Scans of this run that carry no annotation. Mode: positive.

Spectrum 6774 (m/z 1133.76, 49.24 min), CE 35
[1101.49, 1000] [1102.47, 486]

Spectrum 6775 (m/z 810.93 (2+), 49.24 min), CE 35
[736.64, 1000] [680.08, 487] [1164.61, 207] [737.57, 183] [722.58, 170]
[666.07, 158] [788.25, 118] [1165.64, 101] [681.02, 99] [1065.56, 86]
[1221.63, 75] [1066.63, 58] [1222.67, 56] [1166.63, 49] [994.49, 43]
[728.39, 41] [723.55, 40] [794.26, 32]

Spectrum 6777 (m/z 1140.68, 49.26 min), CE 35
[1081.60, 1000] [1082.63, 525] [1121.64, 332] [1083.58, 265] [1122.61, 233]
[1123.69, 83] [1084.69, 64] [1010.62, 58] [1053.66, 40] [1011.58, 33]

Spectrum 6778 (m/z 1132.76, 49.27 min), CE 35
[1101.48, 1000] [1102.51, 47]

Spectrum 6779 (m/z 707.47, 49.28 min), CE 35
[595.50, 1000] [596.62, 244] [317.34, 36]

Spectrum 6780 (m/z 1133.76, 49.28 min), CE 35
[1101.48, 1000] [1102.49, 572]

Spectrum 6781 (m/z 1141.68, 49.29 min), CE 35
[1081.65, 1000] [1082.68, 675] [1121.65, 363] [1083.71, 271] [1122.69, 255]
[1123.70, 113] [1084.65, 75] [1053.62, 39] [1124.69, 39] [1010.57, 38]
[1011.65, 35]

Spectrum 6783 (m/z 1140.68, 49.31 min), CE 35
[1081.63, 1000] [1082.61, 480] [1121.63, 389] [1083.63, 184] [1122.57, 167]
[1123.66, 86] [1084.65, 52] [1010.56, 40] [1053.72, 37]

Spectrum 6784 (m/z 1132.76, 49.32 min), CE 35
[1101.47, 1000] [1102.54, 54] [1043.46, 34]

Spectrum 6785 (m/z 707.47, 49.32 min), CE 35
[595.48, 1000] [596.50, 199] [317.46, 39]

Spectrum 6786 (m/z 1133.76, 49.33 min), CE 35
[1101.45, 1000] [1102.47, 485] [1043.36, 31]

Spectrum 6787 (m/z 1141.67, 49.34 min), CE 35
[1081.70, 1000] [1082.70, 633] [1121.69, 376] [1083.66, 266] [1122.68, 239]
[1123.63, 95] [1084.68, 62] [1010.66, 37] [1124.77, 35] [1053.60, 33]
[1011.55, 32]

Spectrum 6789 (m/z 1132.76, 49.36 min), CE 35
[1101.41, 1000] [1102.52, 44] [665.32, 36]

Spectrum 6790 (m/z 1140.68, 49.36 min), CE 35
[1081.60, 1000] [1082.59, 541] [1121.64, 374] [1122.64, 215] [1083.65, 195]
[1123.72, 82] [1084.78, 64] [1010.61, 58] [1111.62, 35] [1053.64, 33]
[1054.64, 31]

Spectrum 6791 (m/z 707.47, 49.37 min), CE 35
[595.49, 1000] [596.60, 201] [317.42, 43] [577.54, 38]

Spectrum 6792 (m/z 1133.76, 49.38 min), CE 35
[1101.40, 1000] [1102.46, 541]

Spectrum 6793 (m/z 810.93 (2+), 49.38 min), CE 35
[736.64, 1000] [679.83, 322] [680.58, 298] [737.54, 177] [788.16, 157]
[666.12, 149] [1164.61, 136] [722.65, 135] [1165.68, 103] [793.45, 92]
[1221.91, 81] [1065.47, 65] [727.79, 62] [1222.82, 45] [994.44, 44]
[667.02, 40] [1066.60, 31]

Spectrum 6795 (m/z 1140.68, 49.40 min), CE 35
[1081.65, 1000] [1082.70, 633] [1121.68, 362] [1083.74, 234] [1122.67, 233]
[1123.72, 83] [1084.73, 53] [1010.59, 44] [1053.62, 36] [1111.56, 31]

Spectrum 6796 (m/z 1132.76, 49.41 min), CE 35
[1101.42, 1000] [1102.64, 50] [1043.42, 37] [665.41, 31]

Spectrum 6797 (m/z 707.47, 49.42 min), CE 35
[595.54, 1000] [596.62, 188] [317.37, 37]

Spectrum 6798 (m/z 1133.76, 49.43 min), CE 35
[1101.44, 1000] [1102.51, 565] [665.36, 37]

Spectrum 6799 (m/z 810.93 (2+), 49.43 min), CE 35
[736.61, 1000] [680.09, 557] [1164.64, 177] [737.58, 168] [722.60, 167]
[788.08, 148] [681.04, 132] [1165.63, 128] [1221.56, 103] [723.66, 86]
[727.61, 82] [1065.51, 80] [793.42, 79] [665.85, 77] [1222.55, 72]
[666.71, 59] [1066.47, 46] [994.43, 45] [788.95, 43] [1166.67, 30]

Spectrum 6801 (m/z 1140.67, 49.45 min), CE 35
[1081.61, 1000] [1082.69, 623] [1121.71, 398] [1122.70, 271] [1083.64, 239]
[1123.63, 126] [1084.72, 55] [1111.53, 51] [1124.65, 45] [1010.71, 36]
[1054.78, 36] [1053.66, 30]

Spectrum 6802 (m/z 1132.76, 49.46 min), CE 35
[1101.43, 1000] [1102.46, 66] [665.39, 36] [1043.50, 31]

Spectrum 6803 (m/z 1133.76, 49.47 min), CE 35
[1101.49, 1000] [1102.48, 508] [1100.83, 48] [1043.43, 35]

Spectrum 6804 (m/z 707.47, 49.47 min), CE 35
[595.51, 1000] [596.47, 248] [577.44, 57] [317.41, 37]

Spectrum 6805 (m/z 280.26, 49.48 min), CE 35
[263.24, 1000] [245.30, 530] [264.34, 182] [249.08, 147] [246.37, 80]
[184.24, 52] [165.13, 49] [170.19, 42] [149.07, 39] [179.25, 36]
[198.36, 34] [156.17, 32] [175.13, 32] [142.16, 32]

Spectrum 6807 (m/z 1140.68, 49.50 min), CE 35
[1081.66, 1000] [1082.66, 582] [1121.64, 406] [1083.62, 233] [1122.67, 226]
[1123.73, 67] [1084.76, 66] [1010.57, 54] [1053.65, 44] [1111.72, 44]

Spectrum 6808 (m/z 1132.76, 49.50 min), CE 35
[1101.42, 1000] [1043.52, 52] [1102.40, 48] [665.37, 42]

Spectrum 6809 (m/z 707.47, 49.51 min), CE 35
[595.50, 1000] [596.52, 258] [317.21, 50] [577.57, 37]

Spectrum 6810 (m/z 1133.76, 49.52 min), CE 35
[1101.41, 1000] [1102.47, 440]

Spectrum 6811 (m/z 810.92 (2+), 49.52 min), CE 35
[736.60, 1000] [680.09, 543] [1164.63, 233] [737.55, 204] [722.65, 194]
[666.17, 174] [788.14, 147] [680.97, 129] [1165.53, 108] [1221.67, 108]
[1065.56, 92] [1066.64, 58] [793.48, 57] [1222.68, 56] [723.53, 54]
[788.95, 50] [667.11, 47] [308.32, 43] [671.25, 40] [727.75, 38]
[1166.66, 37] [995.61, 34] [994.56, 30]

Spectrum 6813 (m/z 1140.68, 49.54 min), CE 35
[1081.64, 1000] [1082.65, 555] [1121.70, 344] [1083.65, 219] [1122.57, 210]
[1123.67, 98] [1084.70, 57] [1010.51, 39] [1053.59, 33]

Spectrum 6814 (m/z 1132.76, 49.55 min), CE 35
[1101.45, 1000]

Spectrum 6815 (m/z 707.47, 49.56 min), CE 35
[595.49, 1000] [596.53, 192] [317.30, 52] [577.58, 40]

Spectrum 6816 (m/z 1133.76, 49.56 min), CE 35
[1101.47, 1000] [1102.55, 485] [1043.52, 38] [665.52, 32]

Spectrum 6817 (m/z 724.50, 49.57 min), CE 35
[595.46, 1000] [707.31, 262] [596.50, 57]

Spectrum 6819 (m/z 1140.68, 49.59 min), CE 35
[1081.66, 1000] [1082.66, 555] [1121.69, 391] [1083.64, 221] [1122.70, 214]
[1123.61, 85] [1084.74, 68] [1011.55, 40] [1010.63, 38] [1111.68, 35]
[1053.64, 31]

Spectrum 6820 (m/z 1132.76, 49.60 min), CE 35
[1101.44, 1000] [665.36, 34] [1043.39, 31]

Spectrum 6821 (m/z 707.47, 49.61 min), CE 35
[595.47, 1000] [596.47, 193] [317.31, 42]

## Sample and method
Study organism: Solanum melongena
Acquired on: LTQ-FT (Thermo Fisher Scientific)
This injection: cultivar: Senryounigou; organism: Solanum melongena; tissue: fruit
Project: Comparison of metabolites among eggplant fruit tissues
